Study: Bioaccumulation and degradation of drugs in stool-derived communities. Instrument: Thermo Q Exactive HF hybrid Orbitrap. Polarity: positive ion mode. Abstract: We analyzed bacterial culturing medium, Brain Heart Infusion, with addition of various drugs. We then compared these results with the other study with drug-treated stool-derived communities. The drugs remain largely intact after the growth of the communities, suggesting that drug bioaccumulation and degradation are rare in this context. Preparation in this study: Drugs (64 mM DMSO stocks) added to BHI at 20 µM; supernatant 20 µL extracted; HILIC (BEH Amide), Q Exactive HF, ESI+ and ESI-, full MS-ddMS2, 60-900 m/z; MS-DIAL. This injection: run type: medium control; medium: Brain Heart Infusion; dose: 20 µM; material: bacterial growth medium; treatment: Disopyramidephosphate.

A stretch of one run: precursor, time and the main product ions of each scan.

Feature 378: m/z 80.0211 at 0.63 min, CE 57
62.0106 ... 10
62.0145 ... 29
62.9906 ... 2
63.0184 ... 3
63.0223 ... 8
63.9983 ... 69
64.9976 ... 46
65.0016 ... 58
80.0209 ... 28
80.0250 ... 100

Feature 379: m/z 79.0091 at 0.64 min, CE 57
61.0113 ... 23
62.0191 ... 7
62.9905 ... 4
63.9983 ... 100

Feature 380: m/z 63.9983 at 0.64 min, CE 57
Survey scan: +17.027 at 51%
59.9670 ... 8
63.9983 ... 100

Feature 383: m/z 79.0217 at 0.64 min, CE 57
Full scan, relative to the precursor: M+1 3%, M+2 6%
61.0112 ... 23
62.0191 ... 8
62.9905 ... 4
63.9983 ... 100
79.0217 ... 88

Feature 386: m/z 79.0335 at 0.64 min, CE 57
61.0112 ... 23
62.0191 ... 7
62.9905 ... 4
63.9983 ... 100

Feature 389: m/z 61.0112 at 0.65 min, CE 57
59.9671 ... 4
61.0112 ... 100
61.0401 ... 1

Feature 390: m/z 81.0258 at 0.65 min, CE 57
63.0070 ... 22
64.0149 ... 7
64.9863 ... 4
65.9941 ... 100

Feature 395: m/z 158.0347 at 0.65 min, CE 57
53.0392 ... 5
61.0113 ... 6
62.0147 ... 4
63.9984 ... 27
64.9978 ... 4
65.0018 ... 5
79.0217 ... 100
80.0209 ... 16
80.0252 ... 58
95.0496 ... 12
98.0969 ... 5
105.0452 ... 4
140.0531 ... 4

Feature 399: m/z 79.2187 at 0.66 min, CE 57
61.0112 ... 23
62.0191 ... 7
62.9905 ... 4
63.9983 ... 100

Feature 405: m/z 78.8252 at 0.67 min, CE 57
61.0112 ... 23
62.0191 ... 7
62.9905 ... 4
63.9983 ... 100

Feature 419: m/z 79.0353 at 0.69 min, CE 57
61.0112 ... 23
62.0191 ... 7
62.9905 ... 4
63.9983 ... 100

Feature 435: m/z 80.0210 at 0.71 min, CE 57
62.0105 ... 11
62.0145 ... 27
62.9905 ... 2
63.0184 ... 3
63.0223 ... 8
63.9983 ... 63
64.9976 ... 41
65.0015 ... 55
80.0209 ... 26
80.0249 ... 100

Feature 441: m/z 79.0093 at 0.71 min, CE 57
61.0112 ... 23
62.0191 ... 7
62.9905 ... 4
63.9983 ... 100

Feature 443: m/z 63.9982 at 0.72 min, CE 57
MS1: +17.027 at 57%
59.9670 ... 9
63.9983 ... 100

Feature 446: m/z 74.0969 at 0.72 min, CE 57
56.0502 ... 1
57.0705 ... 1
74.0970 ... 100

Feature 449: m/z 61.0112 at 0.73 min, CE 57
59.9670 ... 4
61.0112 ... 100
61.0402 ... 25

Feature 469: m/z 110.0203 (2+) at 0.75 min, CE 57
58.0706 ... 38
65.0391 ... 9
67.0421 ... 17
68.0502 ... 5
69.0517 ... 5
69.5951 ... 5
72.9378 ... 8
80.0498 ... 6
82.0653 ... 33
82.0705 ... 13
87.0044 ... 48
92.0497 ... 7
96.0098 ... 8
100.0809 ... 100
111.8520 ... 5
112.0393 ... 8
113.9635 ... 19
131.9743 ... 11

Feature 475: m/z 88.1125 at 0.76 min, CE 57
60.0815 ... 5
70.0656 ... 11
71.0496 ... 22
88.1126 ... 100

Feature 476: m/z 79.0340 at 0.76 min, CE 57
61.0113 ... 23
62.0191 ... 7
62.9905 ... 4
63.9983 ... 100

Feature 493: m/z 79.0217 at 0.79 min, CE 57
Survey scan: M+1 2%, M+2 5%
61.0112 ... 24
62.0191 ... 7
62.9905 ... 4
63.9983 ... 100
79.0217 ... 92

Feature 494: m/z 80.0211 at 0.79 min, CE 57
62.0106 ... 10
62.0146 ... 27
62.9905 ... 2
63.0185 ... 3
63.0224 ... 9
63.9983 ... 63
64.9977 ... 42
65.0017 ... 54
80.0210 ... 26
80.0251 ... 100

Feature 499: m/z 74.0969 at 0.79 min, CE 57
56.0500 ... 1
57.0340 ... 1
57.0704 ... 1
74.0970 ... 100

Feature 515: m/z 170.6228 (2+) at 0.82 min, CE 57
72.0450 ... 4
118.0654 ... 9
167.0728 ... 13
182.0963 ... 4
193.0889 ... 10
194.0966 ... 100
195.1041 ... 47
196.1104 ... 5
221.1070 ... 4
239.1179 ... 83
240.1214 ... 7
253.1701 ... 4
281.1647 ... 9

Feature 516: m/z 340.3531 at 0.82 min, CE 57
118.0654 ... 12
167.0729 ... 8
193.0891 ... 13
194.0966 ... 97
195.1044 ... 69
239.1179 ... 100

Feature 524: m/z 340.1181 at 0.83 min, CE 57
117.0574 ... 3
118.0653 ... 11
167.0728 ... 7
193.0889 ... 11
194.0965 ... 95
195.1043 ... 98
221.1079 ... 4
239.1178 ... 100

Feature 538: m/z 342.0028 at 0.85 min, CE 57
118.0659 ... 9
119.0692 ... 10
167.0723 ... 4
168.0763 ... 9
169.0801 ... 4
193.0869 ... 5
194.0959 ... 41
195.1004 ... 96
196.1049 ... 100
197.1113 ... 40
239.1183 ... 13
240.1211 ... 70
241.1241 ... 89

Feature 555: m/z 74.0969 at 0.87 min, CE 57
56.0500 ... 2
57.0705 ... 1
74.0970 ... 100

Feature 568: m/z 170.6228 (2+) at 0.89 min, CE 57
118.0656 ... 9
134.0600 ... 7
152.0712 ... 4
167.0731 ... 12
182.0969 ... 3
193.0890 ... 9
194.0966 ... 100
195.1041 ... 54
196.1098 ... 4
221.1080 ... 3
239.1179 ... 89
240.1207 ... 6
280.1808 ... 3
281.1645 ... 11

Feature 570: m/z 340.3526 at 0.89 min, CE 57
118.0653 ... 10
167.0730 ... 6
193.0891 ... 10
194.0966 ... 75
195.1044 ... 51
239.1179 ... 100

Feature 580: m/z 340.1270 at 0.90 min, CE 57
91.0547 ... 3
118.0653 ... 12
167.0726 ... 8
192.0820 ... 3
193.0889 ... 13
194.0965 ... 100
195.1043 ... 90
221.1078 ... 4
239.1178 ... 93

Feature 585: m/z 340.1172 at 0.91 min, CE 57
91.0546 ... 4
117.0573 ... 3
118.0653 ... 13
167.0726 ... 10
192.0823 ... 4
193.0891 ... 16
194.0966 ... 100
195.1043 ... 35
239.1178 ... 51

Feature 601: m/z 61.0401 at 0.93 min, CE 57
61.0112 ... 4
61.0402 ... 100

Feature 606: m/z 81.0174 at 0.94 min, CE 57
63.0070 ... 23
64.0148 ... 7
64.9862 ... 4
65.9941 ... 100
81.0175 ... 94

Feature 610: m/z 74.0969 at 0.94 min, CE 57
56.0501 ... 2
57.0338 ... 1
57.0704 ... 1
74.0970 ... 100

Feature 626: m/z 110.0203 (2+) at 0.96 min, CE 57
54.8509 ... 10
55.9347 ... 11
60.1159 ... 8
63.9410 ... 9
73.1714 ... 8
82.0657 ... 20
87.0045 ... 100
91.9071 ... 10
96.0095 ... 21
100.0811 ... 14
113.0490 ... 10
113.9638 ... 31
131.9743 ... 28
141.9083 ... 10
179.9470 ... 10
205.5162 ... 10

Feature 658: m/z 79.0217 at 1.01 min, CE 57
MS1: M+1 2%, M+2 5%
61.0112 ... 23
62.0191 ... 7
62.9905 ... 4
63.9983 ... 100
79.0217 ... 92

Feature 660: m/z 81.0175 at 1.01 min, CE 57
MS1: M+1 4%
63.0070 ... 24
64.0148 ... 8
64.9863 ... 4
65.9941 ... 100
81.0175 ... 98

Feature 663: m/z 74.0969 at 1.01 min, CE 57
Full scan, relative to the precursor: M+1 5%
56.0501 ... 1
57.0706 ... 1
74.0970 ... 100

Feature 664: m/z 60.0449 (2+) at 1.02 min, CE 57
52.7284 ... 1
60.0450 ... 100
97.8380 ... 1

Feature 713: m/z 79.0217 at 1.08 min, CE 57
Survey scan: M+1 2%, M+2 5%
61.0113 ... 22
62.0191 ... 7
62.9905 ... 4
63.9983 ... 100
79.0217 ... 90

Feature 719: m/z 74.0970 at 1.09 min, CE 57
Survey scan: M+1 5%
56.0501 ... 1
57.0705 ... 1
74.0970 ... 100

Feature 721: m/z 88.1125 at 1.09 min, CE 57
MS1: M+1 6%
60.0814 ... 4
70.0657 ... 7
88.1125 ... 100

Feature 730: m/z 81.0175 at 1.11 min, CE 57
63.0070 ... 24
64.0149 ... 7
64.9863 ... 3
65.9941 ... 100
81.0175 ... 94

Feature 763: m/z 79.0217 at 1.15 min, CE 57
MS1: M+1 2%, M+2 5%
61.0112 ... 23
62.0190 ... 7
62.9905 ... 4
63.9983 ... 100
79.0217 ... 97

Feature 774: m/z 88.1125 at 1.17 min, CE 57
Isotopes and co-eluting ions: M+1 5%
60.0814 ... 6
70.0658 ... 9
88.1125 ... 100

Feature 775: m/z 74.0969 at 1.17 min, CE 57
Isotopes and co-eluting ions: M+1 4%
56.0501 ... 1
57.0342 ... 1
57.0705 ... 1
74.0970 ... 100

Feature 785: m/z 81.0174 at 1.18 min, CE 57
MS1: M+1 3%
63.0070 ... 22
64.0149 ... 8
64.9863 ... 4
65.9941 ... 100
81.0175 ... 98

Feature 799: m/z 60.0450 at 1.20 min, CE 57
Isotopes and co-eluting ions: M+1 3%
60.0450 ... 100
60.0814 ... 2

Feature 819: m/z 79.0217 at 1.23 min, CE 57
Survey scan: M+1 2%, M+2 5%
61.0113 ... 24
62.0191 ... 7
62.9905 ... 4
63.9983 ... 100
79.0217 ... 98

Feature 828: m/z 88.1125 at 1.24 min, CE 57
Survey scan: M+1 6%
57.0437 ... 2
60.0816 ... 2
70.0657 ... 6
88.1126 ... 100

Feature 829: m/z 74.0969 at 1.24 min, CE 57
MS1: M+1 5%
56.0502 ... 1
57.0705 ... 1
74.0970 ... 100

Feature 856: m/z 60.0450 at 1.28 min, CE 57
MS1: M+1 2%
60.0450 ... 100
60.0813 ... 3

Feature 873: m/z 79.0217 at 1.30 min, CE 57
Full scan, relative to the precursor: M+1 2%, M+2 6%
61.0112 ... 24
62.0190 ... 8
62.9905 ... 4
63.9983 ... 99
79.0217 ... 100

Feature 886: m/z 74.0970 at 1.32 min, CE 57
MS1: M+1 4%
56.0501 ... 1
57.0341 ... 1
57.0704 ... 1
74.0970 ... 100

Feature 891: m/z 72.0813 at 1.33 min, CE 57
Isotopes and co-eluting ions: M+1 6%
53.0392 ... 6
55.0548 ... 100
56.0501 ... 12
57.0579 ... 43
72.0813 ... 75

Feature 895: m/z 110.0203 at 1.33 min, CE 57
87.0046 ... 100
104.9215 ... 22

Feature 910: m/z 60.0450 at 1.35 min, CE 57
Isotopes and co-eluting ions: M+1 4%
60.0450 ... 100
60.0813 ... 2

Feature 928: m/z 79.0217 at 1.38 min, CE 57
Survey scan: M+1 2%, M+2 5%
61.0113 ... 23
62.0191 ... 8
62.9905 ... 4
63.9983 ... 100
79.0217 ... 96

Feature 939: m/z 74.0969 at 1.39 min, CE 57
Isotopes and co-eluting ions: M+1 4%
56.0500 ... 1
57.0704 ... 2
74.0970 ... 100

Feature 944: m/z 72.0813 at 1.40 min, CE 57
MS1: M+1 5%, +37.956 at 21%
53.0392 ... 5
55.0548 ... 100
56.0501 ... 12
57.0579 ... 42
72.0813 ... 71

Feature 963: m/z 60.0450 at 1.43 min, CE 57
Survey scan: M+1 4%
60.0450 ... 100
60.0812 ... 2

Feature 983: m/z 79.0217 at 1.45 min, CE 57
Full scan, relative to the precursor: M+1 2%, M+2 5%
61.0112 ... 24
62.0190 ... 7
62.9905 ... 4
63.9983 ... 100
79.0217 ... 97

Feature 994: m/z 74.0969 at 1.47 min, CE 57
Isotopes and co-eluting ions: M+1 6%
56.0501 ... 1
57.0705 ... 2
58.0657 ... 9
59.0735 ... 6
74.0969 ... 100

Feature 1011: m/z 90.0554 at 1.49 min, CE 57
57.3268 ... 63
72.0813 ... 100

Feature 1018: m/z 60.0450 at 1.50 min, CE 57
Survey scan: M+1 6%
59.9871 ... 1
60.0450 ... 100
60.0814 ... 3

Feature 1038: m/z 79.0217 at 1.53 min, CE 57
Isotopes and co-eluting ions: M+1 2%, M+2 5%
61.0112 ... 22
62.0190 ... 7
62.9904 ... 4
63.9983 ... 100
79.0217 ... 94

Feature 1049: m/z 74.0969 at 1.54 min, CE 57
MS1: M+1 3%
56.0501 ... 1
57.0705 ... 1
58.0657 ... 3
59.0736 ... 2
74.0969 ... 100

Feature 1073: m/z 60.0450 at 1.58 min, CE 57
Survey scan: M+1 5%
60.0450 ... 100
60.0814 ... 3

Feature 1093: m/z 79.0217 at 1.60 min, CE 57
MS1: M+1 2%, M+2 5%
61.0112 ... 23
62.0190 ... 7
62.9904 ... 3
63.9983 ... 100
79.0217 ... 91

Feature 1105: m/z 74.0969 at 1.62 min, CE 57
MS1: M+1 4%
56.0501 ... 1
57.0705 ... 2
58.0659 ... 1
74.0970 ... 100

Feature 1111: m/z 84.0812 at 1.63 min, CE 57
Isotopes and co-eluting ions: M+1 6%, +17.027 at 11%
56.0501 ... 32
80.0087 ... 3
84.0813 ... 100

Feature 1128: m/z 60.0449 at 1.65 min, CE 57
60.0450 ... 100
60.0814 ... 2

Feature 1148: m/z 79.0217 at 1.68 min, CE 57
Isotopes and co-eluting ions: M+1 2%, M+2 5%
61.0113 ... 21
62.0191 ... 8
62.9905 ... 4
63.9983 ... 100
79.0217 ... 94

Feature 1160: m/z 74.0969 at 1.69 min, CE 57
56.0501 ... 2
57.0340 ... 1
57.0705 ... 17
74.0970 ... 100
